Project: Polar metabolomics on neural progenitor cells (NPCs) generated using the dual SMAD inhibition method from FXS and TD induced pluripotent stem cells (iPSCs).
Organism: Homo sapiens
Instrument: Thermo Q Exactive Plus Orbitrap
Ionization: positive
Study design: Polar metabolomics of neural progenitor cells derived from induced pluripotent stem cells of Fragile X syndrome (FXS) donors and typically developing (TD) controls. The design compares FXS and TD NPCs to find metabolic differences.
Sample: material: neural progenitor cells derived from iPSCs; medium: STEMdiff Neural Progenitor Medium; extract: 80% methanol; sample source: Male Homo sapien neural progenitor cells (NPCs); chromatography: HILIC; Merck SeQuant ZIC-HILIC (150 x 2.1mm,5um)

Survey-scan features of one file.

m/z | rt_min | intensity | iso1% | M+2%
114.055 | 7.62 | 1.9e6 | 5 | -
132.066 | 7.62 | 1.8e6 | 7 | -
160.060 | 7.62 | 1.6e6 | 8 | -
96.045 | 7.62 | 1.5e6 | - | -
282.118 | 7.62 | 1.3e6 | 13 | -
308.091 | 7.62 | 1.2e6 | - | -
142.050 | 7.62 | 8.7e5 | - | -
212.095 | 7.64 | 2.0e7 | - | -
247.140 | 7.64 | 2.6e6 | 10 | -
302.071 | 7.64 | 2.0e6 | - | -
310.113 | 7.64 | 1.8e6 | 14 | -
380.112 | 7.64 | 1.2e6 | 14 | -
239.139 | 7.64 | 9.8e5 | 16 | -
292.102 | 7.64 | 9.0e5 | 13 | -
214.091 | 7.66 | 9.7e5 | 8 | 12
74.061 | 7.69 | 3.5e6 | - | -
205.068 | 7.69 | 8.3e5 | - | -
332.095 | 7.71 | 9.3e5 | 12 | -
88.076 | 7.73 | 2.6e6 | - | -
72.081 | 7.73 | 2.3e6 | - | -
121.069 | 7.73 | 1.6e6 | - | -
89.108 | 7.73 | 6.8e5 | - | -
234.077 | 7.76 | 1.9e6 | - | -
162.076 | 7.76 | 1.6e6 | 7 | -
144.066 | 7.76 | 8.2e5 | - | -
219.134 | 7.78 | 7.3e5 | - | -
120.066 | 7.81 | 5.9e7 | 4 | 1
102.055 | 7.81 | 1.1e7 | 5 | -
74.061 | 7.81 | 9.4e6 | 4 | -
213.098 | 7.81 | 1.8e6 | - | -
217.062 | 7.81 | 1.7e6 | - | -
164.029 | 7.81 | 1.5e6 | - | -
195.080 | 7.81 | 1.4e6 | - | -
251.124 | 7.81 | 1.2e6 | - | -
233.035 | 7.81 | 6.8e5 | - | -
132.071 | 7.83 | 3.3e6 | - | -
335.094 | 7.83 | 1.3e6 | - | -
132.059 | 7.83 | 7.1e5 | - | -
74.097 | 7.85 | 3.5e6 | 7 | -
90.055 | 7.88 | 3.6e7 | - | -
132.092 | 7.88 | 1.6e6 | - | -
132.818 | 7.88 | 1.0e6 | - | -
359.156 | 7.88 | 7.0e5 | - | -
114.066 | 7.90 | 5.1e6 | 5 | -
131.342 | 7.90 | 1.0e6 | - | -
233.063 | 7.90 | 6.9e5 | - | -
132.077 | 7.92 | 1.0e9 | 0 | -
133.080 | 7.92 | 4.7e7 | 10 | -
133.074 | 7.92 | 1.1e7 | 4 | -
263.146 | 7.92 | 3.4e6 | 11 | -
362.083 | 7.92 | 2.0e6 | 9 | -
336.087 | 7.92 | 9.3e5 | - | -
280.092 | 7.95 | 8.3e6 | 9 | -
83.061 | 7.95 | 3.8e6 | - | -
284.106 | 7.95 | 1.5e6 | - | -
296.066 | 7.95 | 1.1e6 | - | -
131.343 | 7.95 | 1.0e6 | - | -
389.179 | 7.95 | 9.1e5 | - | -
106.087 | 7.95 | 7.2e5 | - | -
258.110 | 7.97 | 1.7e8 | 8 | 1
90.055 | 7.97 | 6.5e7 | 3 | -
132.093 | 7.97 | 2.2e6 | - | -
132.063 | 7.97 | 1.8e6 | - | -
132.027 | 7.97 | 9.9e5 | - | -
104.107 | 7.99 | 3.2e6 | - | -
88.076 | 7.99 | 2.4e6 | - | -
129.066 | 8.02 | 5.4e7 | 6 | 1
178.071 | 8.02 | 1.5e7 | 7 | -
405.209 | 8.02 | 1.1e6 | - | -
309.129 | 8.04 | 4.4e6 | 14 | -
348.070 | 8.04 | 4.0e6 | 11 | -
331.111 | 8.04 | 1.7e6 | - | -
101.071 | 8.06 | 2.0e6 | - | -
84.045 | 8.11 | 5.6e7 | - | -
170.058 | 8.11 | 1.9e6 | - | -
278.065 | 8.11 | 8.2e5 | - | -
74.097 | 8.13 | 3.8e6 | - | -
130.044 | 8.13 | 2.3e6 | - | -
113.108 | 8.13 | 1.8e6 | - | -
147.083 | 8.16 | 4.6e6 | - | -
146.213 | 8.16 | 8.1e5 | - | -
147.093 | 8.16 | 7.8e5 | - | -
147.947 | 8.16 | 7.8e5 | - | -
110.027 | 8.18 | 1.9e7 | 3 | 6
664.116 | 8.18 | 1.4e7 | 28 | 7
101.071 | 8.18 | 1.3e7 | 5 | -
131.118 | 8.18 | 3.1e6 | - | -
146.093 | 8.18 | 2.0e6 | - | -
92.017 | 8.18 | 1.4e6 | - | -
147.076 | 8.21 | 7.8e8 | 0 | 1
130.050 | 8.21 | 6.4e8 | 6 | 1
148.080 | 8.21 | 4.3e7 | 2 | 1
171.076 | 8.21 | 2.5e7 | 8 | -
148.073 | 8.21 | 6.0e6 | 5 | -
102.055 | 8.21 | 3.6e6 | - | -
173.092 | 8.21 | 1.4e6 | - | -
686.098 | 8.21 | 1.4e6 | - | -
85.042 | 8.21 | 9.4e5 | - | -
110.027 | 8.23 | 1.9e7 | - | -
123.055 | 8.23 | 4.5e6 | - | -
332.561 | 8.23 | 4.4e6 | 22 | -
131.047 | 8.23 | 2.3e6 | - | -
133.060 | 8.23 | 1.8e6 | - | -
126.022 | 8.23 | 1.4e6 | - | -
144.982 | 8.23 | 7.2e5 | - | -
129.333 | 8.23 | 7.0e5 | - | -
84.045 | 8.25 | 1.1e8 | 6 | -
147.081 | 8.25 | 3.4e6 | - | -
130.054 | 8.25 | 3.0e6 | - | -
147.088 | 8.25 | 1.3e6 | - | -
130.059 | 8.25 | 1.1e6 | - | -
85.029 | 8.25 | 8.2e5 | - | -
130.002 | 8.25 | 7.3e5 | - | -
147.063 | 8.25 | 6.9e5 | - | -
152.032 | 8.28 | 1.7e6 | - | -
130.042 | 8.28 | 1.0e6 | - | -
169.058 | 8.30 | 1.7e7 | 6 | -
151.048 | 8.30 | 2.2e6 | - | -
185.032 | 8.30 | 1.8e6 | - | -
131.118 | 8.32 | 6.3e6 | 7 | -
88.076 | 8.32 | 2.5e6 | - | -
130.159 | 8.32 | 2.3e6 | - | -
365.105 | 8.32 | 1.5e6 | - | -
155.043 | 8.32 | 1.3e6 | - | -
191.040 | 8.32 | 7.7e5 | - | -
133.061 | 8.35 | 9.4e6 | 4 | -
87.056 | 8.35 | 8.8e5 | - | -
157.080 | 8.35 | 8.3e5 | - | -
104.107 | 8.35 | 8.2e5 | - | -
113.108 | 8.37 | 2.1e6 | - | -
473.119 | 8.37 | 8.7e5 | - | -
146.165 | 8.37 | 7.0e5 | - | -
74.097 | 8.39 | 4.0e6 | - | -
190.071 | 8.42 | 4.1e6 | - | -
123.041 | 8.42 | 9.3e5 | - | -
172.060 | 8.42 | 8.3e5 | - | -
86.060 | 8.42 | 7.7e5 | - | -
88.076 | 8.44 | 2.8e6 | - | -
130.159 | 8.44 | 2.2e6 | - | -
361.182 | 8.44 | 1.6e6 | 12 | -
148.080 | 8.46 | 5.8e6 | - | -
308.091 | 8.51 | 2.0e8 | 11 | 4
104.071 | 8.51 | 4.6e6 | 5 | -
123.055 | 8.51 | 3.4e6 | - | -
179.048 | 8.51 | 2.9e6 | 8 | 4
615.175 | 8.51 | 2.8e6 | 28 | 13
233.059 | 8.51 | 1.1e6 | 11 | -
330.073 | 8.53 | 2.0e7 | 10 | 4
110.072 | 8.53 | 2.7e6 | - | -
152.049 | 8.53 | 1.4e6 | - | -
118.061 | 8.56 | 5.9e7 | 4 | -
156.077 | 8.56 | 1.3e7 | - | -
346.047 | 8.56 | 3.4e6 | 11 | -
106.050 | 8.56 | 2.8e6 | - | -
637.157 | 8.56 | 1.2e6 | 28 | -
227.114 | 8.56 | 8.4e5 | - | -
76.040 | 8.58 | 3.4e6 | - | -
72.081 | 8.58 | 2.4e6 | 6 | -
130.159 | 8.58 | 2.0e6 | - | -
149.057 | 8.58 | 7.9e5 | - | -
148.060 | 8.61 | 2.5e8 | 5 | 1
84.045 | 8.61 | 3.9e7 | - | -
102.055 | 8.61 | 1.3e7 | 5 | -
245.113 | 8.61 | 8.7e5 | - | -
101.035 | 8.61 | 8.1e5 | - | -
119.058 | 8.61 | 7.5e5 | - | -
329.148 | 8.61 | 7.5e5 | - | -
131.034 | 8.61 | 7.2e5 | - | -
513.139 | 8.63 | 2.1e6 | - | -
238.045 | 8.63 | 1.2e6 | - | -
491.157 | 8.63 | 1.0e6 | - | -
85.029 | 8.63 | 7.1e5 | - | -
262.050 | 8.65 | 1.4e7 | 4 | -
399.144 | 8.65 | 7.2e6 | 18 | 5
301.127 | 8.65 | 4.0e6 | - | -
86.097 | 8.65 | 2.2e6 | - | -
206.055 | 8.68 | 6.7e6 | 8 | -
216.063 | 8.68 | 5.9e6 | 6 | -
184.062 | 8.68 | 2.9e6 | - | -
184.087 | 8.68 | 1.9e6 | - | -
399.129 | 8.68 | 1.4e6 | - | -
184.090 | 8.68 | 1.2e6 | - | -
185.294 | 8.68 | 1.0e6 | - | -
182.864 | 8.68 | 9.6e5 | - | -
421.111 | 8.68 | 9.3e5 | - | -
381.103 | 8.68 | 8.5e5 | - | -
185.071 | 8.70 | 4.4e6 | - | -
98.985 | 8.70 | 1.5e6 | - | -
182.867 | 8.70 | 1.2e6 | - | -
185.292 | 8.70 | 1.2e6 | - | -
184.073 | 8.72 | 1.1e9 | 5 | 1
125.000 | 8.72 | 3.7e6 | - | -
176.055 | 8.72 | 3.3e6 | - | -
158.045 | 8.72 | 1.9e6 | - | -
104.107 | 8.72 | 1.4e6 | - | -
222.029 | 8.72 | 1.4e6 | - | -
395.161 | 8.72 | 9.0e5 | - | -
367.139 | 8.75 | 1.2e8 | 10 | 2
427.106 | 8.75 | 4.7e6 | 17 | -
86.097 | 8.75 | 3.4e6 | 8 | -
